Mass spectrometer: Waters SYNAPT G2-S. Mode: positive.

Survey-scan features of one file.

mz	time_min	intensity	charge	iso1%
225.006	12.93	7.4e3	-	-
584.302	12.93	6.0e3	-	-
846.649	12.93	4.3e3	1	45
192.980	12.93	4.0e3	-	-
194.996	12.93	3.7e3	-	-
255.032	12.93	2.6e3	-	-
577.243	12.93	2.4e3	-	-
654.344	12.93	2.0e3	-	-
236.022	12.93	1.7e3	-	-
547.178	12.93	1.3e3	1	49
545.459	12.93	1.2e3	-	-
713.185	12.93	1.2e3	-	-
296.060	12.93	1.2e3	-	-
766.529	12.95	2.0e3	1	45
298.080	12.95	1.4e3	-	-
254.982	12.95	1.3e3	-	-
457.349	12.97	3.1e3	-	-
507.185	12.97	2.9e3	1	51
673.193	12.97	2.5e3	-	-
1112.784	12.97	1.2e3	1	66
565.410	12.97	1.0e3	2	78
435.367	12.98	9.5e3	1	26
473.322	12.98	2.3e3	1	26
256.300	12.98	1.4e3	-	-
642.329	12.98	1.1e3	-	-
599.320	12.98	1.1e3	-	-
720.303	12.98	9.8e2	-	-
452.393	13.00	1.0e4	1	24
678.476	13.00	1.8e3	-	-
722.504	13.00	1.8e3	1	56
429.296	13.00	1.1e3	-	-
391.341	13.02	8.6e3	1	23
253.001	13.02	4.0e3	-	-
553.278	13.02	2.7e3	-	-
539.250	13.02	2.4e3	-	-
612.245	13.02	1.9e3	-	-
348.324	13.02	1.4e3	-	-
718.307	13.02	9.8e2	-	-
537.251	13.03	3.2e4	-	-
347.314	13.03	2.7e3	-	-
634.449	13.03	2.1e3	1	47
671.193	13.03	1.9e3	-	-
413.323	13.03	1.5e3	-	-
563.151	13.03	1.1e3	1	55
228.232	13.05	3.2e3	-	-
285.042	13.05	2.3e3	-	-
1068.758	13.05	1.9e3	1	60
633.255	13.05	1.7e3	1	27
586.307	13.05	1.5e3	-	-
714.570	13.05	1.4e3	-	-
683.420	13.07	2.3e3	2	44
590.425	13.07	2.2e3	1	45
430.388	13.07	1.5e3	1	39
729.163	13.07	1.3e3	-	-
552.276	13.09	6.0e3	-	-
661.408	13.09	2.4e3	2	57
615.233	13.09	2.1e3	-	-
546.399	13.09	2.0e3	1	45
627.242	13.09	1.3e3	-	-
705.434	13.09	1.2e3	2	70
287.236	13.10	6.9e3	1	16
269.226	13.10	4.7e3	1	21
640.328	13.10	4.1e3	-	-
304.263	13.10	2.7e3	-	-
1024.728	13.10	2.3e3	1	65
209.012	13.10	2.2e3	-	-
253.017	13.10	1.9e3	-	-
327.230	13.10	1.8e3	-	-
305.247	13.10	1.6e3	-	-
542.222	13.10	1.1e3	-	-
161.132	13.10	9.5e2	-	-
496.419	13.12	5.2e3	-	-
639.395	13.12	2.8e3	2	71
502.372	13.12	2.0e3	1	23
1024.738	13.12	1.9e3	1	79
239.022	13.12	1.4e3	-	-
517.349	13.12	1.2e3	-	-
981.718	13.12	1.0e3	-	-
418.157	13.12	1.0e3	-	-
458.347	13.14	1.6e3	1	33
617.382	13.15	2.8e3	2	74
267.017	13.15	1.2e3	-	-
397.295	13.15	9.6e2	-	-
1172.705	13.17	6.9e3	1	83
595.368	13.17	2.9e3	2	70
980.705	13.17	2.8e3	1	55
598.318	13.17	2.0e3	-	-
768.197	13.17	1.5e3	-	-
644.269	13.17	1.2e3	-	-
617.432	13.17	1.2e3	2	66
212.988	13.17	1.1e3	-	-
655.347	13.17	1.1e3	1	53
535.250	13.20	1.9e5	1	44
415.156	13.20	2.1e4	-	-
630.253	13.20	1.7e4	1	57
1128.678	13.20	1.3e4	1	56
538.251	13.20	8.7e3	-	-
308.294	13.20	7.0e3	1	27
228.017	13.20	6.5e3	-	-
540.445	13.20	4.2e3	-	-
593.217	13.20	4.0e3	1	38
585.304	13.20	3.0e3	-	-
596.218	13.20	2.9e3	-	-
573.356	13.20	2.3e3	2	71
243.017	13.20	2.2e3	-	-
212.022	13.20	2.0e3	-	-
635.208	13.20	1.7e3	-	-
595.418	13.20	1.7e3	-	-
655.219	13.20	1.7e3	-	-
244.013	13.20	1.4e3	-	-
1193.635	13.20	1.3e3	1	70
257.032	13.20	1.1e3	-	-
675.193	13.20	1.0e3	-	-
417.156	13.22	3.5e3	-	-
1105.581	13.22	2.9e3	1	64
551.343	13.22	2.6e3	-	-
936.679	13.22	2.3e3	1	45
355.069	13.22	2.1e3	-	-
244.263	13.22	2.1e3	-	-
220.027	13.22	1.5e3	-	-
1084.652	13.23	1.8e4	1	67
371.100	13.23	2.3e3	1	39
573.406	13.23	2.0e3	2	56
1149.605	13.23	1.9e3	1	76
715.323	13.23	1.4e3	-	-
912.619	13.23	1.2e3	-	-
956.645	13.23	1.2e3	1	47
318.316	13.23	9.9e2	-	-
1040.627	13.25	2.6e4	1	65
1061.555	13.25	3.9e3	1	72
529.329	13.25	1.9e3	2	53
831.306	13.25	9.9e2	-	-
1131.690	13.25	9.4e2	-	-
584.472	13.27	3.1e3	-	-
1084.752	13.27	1.9e3	-	-
674.195	13.27	1.5e3	-	-
298.347	13.27	9.7e2	-	-
912.625	13.27	9.5e2	-	-
996.601	13.29	3.3e4	1	59
1017.530	13.29	5.0e3	1	57
286.274	13.29	3.6e3	1	21
551.394	13.29	1.4e3	-	-
237.006	13.29	1.0e3	-	-
312.326	13.30	7.5e3	1	25
708.230	13.30	7.3e3	-	-
628.498	13.30	3.0e3	-	-
1040.725	13.30	1.6e3	1	77
529.382	13.30	1.4e3	-	-
1063.565	13.30	1.0e3	-	-
952.575	13.32	4.0e4	1	59
973.504	13.32	6.0e3	1	60
402.409	13.32	2.6e3	1	24
729.159	13.32	1.9e3	-	-
957.530	13.32	1.4e3	1	48
868.593	13.32	1.2e3	-	-
892.648	13.32	1.1e3	1	80
750.258	13.32	1.0e3	-	-
602.189	13.32	9.6e2	-	-
996.698	13.34	2.4e3	-	-
554.277	13.34	1.4e3	-	-
347.951	13.34	1.1e3	-	-
908.549	13.35	4.7e4	1	54
929.478	13.35	6.9e3	1	56
672.523	13.35	1.7e3	-	-
913.502	13.35	1.4e3	-	-
864.522	13.37	4.8e4	1	53
885.451	13.37	7.5e3	1	55
952.676	13.37	2.8e3	1	52
688.517	13.37	1.1e3	-	-
1039.750	13.37	1.1e3	-	-
642.327	13.37	1.0e3	-	-
869.477	13.39	1.6e3	1	50
644.493	13.39	1.6e3	1	35
820.497	13.41	4.2e4	1	51
841.426	13.41	6.9e3	-	-
908.647	13.41	2.3e3	-	-
843.429	13.41	1.7e3	-	-
825.452	13.41	1.6e3	-	-
1082.774	13.41	1.5e3	1	57
600.467	13.42	1.8e3	-	-
690.218	13.42	1.1e3	-	-
776.470	13.44	3.3e4	1	49
641.330	13.44	2.1e3	1	41
674.194	13.44	1.5e3	-	-
586.303	13.44	1.4e3	-	-
226.007	13.44	1.4e3	-	-
865.627	13.44	1.2e3	-	-
831.299	13.44	1.1e3	-	-
550.407	13.44	1.1e3	-	-
797.399	13.47	4.6e3	1	49
297.079	13.47	4.3e3	-	-
842.428	13.47	3.7e3	-	-
179.001	13.47	3.5e3	-	-
773.297	13.47	3.0e3	-	-
820.597	13.47	2.3e3	-	-
781.425	13.47	1.9e3	1	56
556.441	13.47	1.8e3	1	38
749.255	13.47	1.6e3	-	-
229.017	13.47	1.4e3	-	-
512.414	13.47	1.3e3	-	-
296.058	13.47	1.1e3	-	-
713.186	13.49	1.4e3	-	-
355.284	13.49	1.3e3	-	-
711.229	13.49	1.1e3	-	-
946.275	13.49	9.7e2	1	88
709.232	13.50	4.6e3	-	-
776.570	13.50	2.2e3	1	43
1038.748	13.52	2.1e3	-	-
892.654	13.52	1.5e3	-	-
230.015	13.52	9.9e2	-	-
670.197	13.52	9.7e2	-	-
732.445	13.54	2.0e4	1	46
753.374	13.54	3.0e3	1	68
737.401	13.54	1.6e3	-	-
539.256	13.54	1.5e3	-	-
612.254	13.54	1.3e3	-	-
468.390	13.54	1.3e3	-	-
645.396	13.54	1.2e3	-	-
994.721	13.55	3.8e3	1	53
710.230	13.55	2.6e3	-	-
600.366	13.55	1.3e3	1	35
554.276	13.55	1.2e3	-	-
809.335	13.55	1.1e3	-	-
714.187	13.55	9.6e2	-	-
688.418	13.57	8.0e3	1	42
1022.756	13.57	9.8e2	1	74
688.519	13.59	2.5e3	1	33
644.392	13.59	2.5e3	-	-
254.981	13.59	1.3e3	-	-
200.237	13.59	9.7e2	-	-
808.334	13.61	1.5e3	-	-
848.627	13.61	1.1e3	-	-
950.695	13.62	4.4e3	1	50
644.492	13.62	2.9e3	1	31
826.346	13.62	1.1e3	-	-
258.242	13.62	9.6e2	-	-
867.370	13.64	3.2e3	-	-
886.310	13.64	2.1e3	-	-
927.336	13.64	2.1e3	-	-
305.247	13.64	2.0e3	-	-
360.170	13.64	1.4e3	-	-
476.140	13.64	1.1e3	1	47
730.162	13.64	1.1e3	1	53
283.264	13.64	1.1e3	-	-
832.302	13.64	1.0e3	-	-
245.226	13.64	1.0e3	-	-
600.466	13.66	3.2e3	1	44
593.337	13.66	1.8e3	-	-
775.297	13.66	1.4e3	-	-
847.274	13.67	1.6e3	1	69
544.455	13.69	3.0e3	-	-
887.319	13.69	1.2e3	-	-
906.670	13.71	4.4e3	1	50
556.439	13.71	3.8e3	1	36
774.299	13.71	2.4e3	-	-
549.265	13.71	1.2e3	-	-
888.308	13.71	9.3e2	1	61
512.414	13.74	4.0e3	1	38
652.184	13.74	3.1e3	-	-
928.339	13.74	1.4e3	-	-
242.033	13.74	1.3e3	-	-
674.198	13.74	1.1e3	-	-
636.211	13.74	1.0e3	-	-
377.178	13.74	1.0e3	-	-
251.047	13.75	5.0e3	-	-
715.332	13.75	2.7e3	-	-
468.388	13.77	3.8e3	1	31
868.372	13.77	2.3e3	-	-
673.198	13.77	1.6e3	-	-
451.362	13.77	1.5e3	-	-
862.643	13.79	3.5e3	1	38
611.248	13.79	1.0e3	-	-
489.317	13.79	1.0e3	-	-
407.335	13.81	3.6e3	1	28
424.362	13.81	2.3e3	1	27
887.313	13.81	1.6e3	-	-
429.317	13.81	1.2e3	-	-
445.291	13.81	1.1e3	-	-
363.309	13.82	5.1e3	1	20
312.362	13.82	1.1e3	-	-
281.050	13.82	9.9e2	-	-
653.214	13.82	9.7e2	-	-
319.284	13.84	2.0e3	-	-
686.538	13.86	1.1e3	1	60
333.063	13.86	1.0e3	-	-
332.331	13.87	1.3e6	1	21
240.268	13.87	1.8e4	1	19
863.647	13.87	1.7e3	-	-
651.183	13.89	3.9e3	-	-
819.619	13.89	1.3e3	-	-
373.189	13.89	1.0e3	-	-
493.112	13.89	1.0e3	-	-
909.647	13.91	9.7e2	-	-
332.985	13.91	9.6e2	-	-
214.253	13.93	1.0e4	1	17
925.619	13.93	1.4e3	1	42
907.683	13.93	1.3e3	-	-
905.693	13.94	7.7e3	-	-
834.610	13.94	1.3e3	-	-
761.329	13.94	1.0e3	-	-
818.616	13.96	2.7e3	-	-
716.331	13.98	1.1e3	-	-
904.690	14.01	1.5e4	-	-
713.330	14.01	7.6e3	-	-
651.182	14.01	5.3e3	-	-
615.229	14.01	1.2e3	-	-
1008.735	14.01	1.1e3	1	59
598.488	14.02	2.8e3	1	25
878.636	14.02	9.6e2	-	-
906.694	14.04	2.7e3	-	-
748.367	14.04	2.4e3	1	62
1080.789	14.04	1.7e3	1	44
685.266	14.04	1.0e3	-	-
703.537	14.06	9.6e2	-	-
964.711	14.07	1.7e3	-	-
746.557	14.07	1.7e3	1	39
790.585	14.07	1.7e3	1	55
774.590	14.09	3.2e3	1	42
554.461	14.09	9.9e2	-	-
1080.798	14.11	1.5e3	-	-
328.357	14.13	1.2e3	-	-
746.563	14.14	2.3e3	1	42
876.656	14.14	1.6e3	-	-
921.688	14.14	1.3e3	-	-
1010.712	14.14	9.6e2	-	-
730.565	14.18	4.7e3	1	38
702.533	14.18	2.2e3	-	-
966.693	14.18	1.8e3	1	55
730.356	14.18	1.3e3	-	-
751.493	14.18	1.2e3	1	54
390.121	14.19	2.3e3	1	37
920.684	14.19	2.2e3	-	-
571.459	14.19	1.3e3	-	-
373.187	14.19	1.1e3	-	-
922.666	14.21	2.8e3	1	41
526.430	14.23	3.0e3	1	30
658.508	14.23	2.7e3	1	42
653.183	14.25	2.0e3	1	42
869.372	14.25	1.4e3	-	-
288.289	14.25	1.1e3	-	-
790.325	14.25	9.3e2	-	-
714.332	14.27	5.5e3	-	-
878.638	14.27	3.7e3	1	29
614.481	14.27	3.5e3	1	37
373.183	14.27	2.0e3	-	-
707.468	14.27	1.7e3	-	-
429.209	14.27	1.2e3	1	43
775.301	14.27	1.0e3	-	-
469.232	14.27	1.0e3	-	-
686.539	14.29	6.7e3	1	40
790.395	14.29	4.0e3	-	-
306.278	14.29	3.2e3	-	-
848.276	14.29	1.1e3	-	-
438.377	14.31	9.5e2	-	-
834.613	14.33	4.2e3	1	42
876.658	14.33	2.6e3	1	49
809.334	14.33	1.2e3	-	-
716.334	14.33	1.0e3	-	-
789.394	14.34	6.0e3	-	-
570.455	14.34	3.7e3	-	-
790.584	14.36	4.1e3	1	39
615.229	14.36	1.0e3	-	-
926.448	14.36	1.0e3	-	-
284.331	14.38	1.9e4	1	23
642.513	14.38	8.0e3	1	33
161.060	14.38	4.7e3	1	11
133.065	14.38	1.6e3	-	-
663.442	14.39	1.6e3	1	33
665.580	14.39	9.8e2	-	-
746.559	14.41	4.1e3	1	48
482.403	14.41	2.2e3	1	23
791.395	14.43	2.1e3	-	-
769.295	14.43	1.4e3	1	57
326.377	14.45	7.8e3	1	28
832.632	14.45	2.2e3	1	55
458.471	14.46	1.9e4	1	36
702.534	14.46	3.2e3	1	43
619.415	14.46	1.3e3	1	27
598.486	14.48	8.1e3	1	34
599.489	14.50	2.7e3	1	23
582.459	14.50	9.4e2	-	-
658.508	14.54	3.4e3	1	28
398.164	14.54	3.1e3	-	-
415.134	14.54	1.9e3	1	20
406.222	14.54	1.5e3	1	33
113.071	14.54	1.1e3	-	-
554.461	14.56	3.4e3	1	32
414.138	14.56	2.9e3	-	-
492.114	14.65	1.3e3	-	-
591.218	14.73	9.9e2	-	-
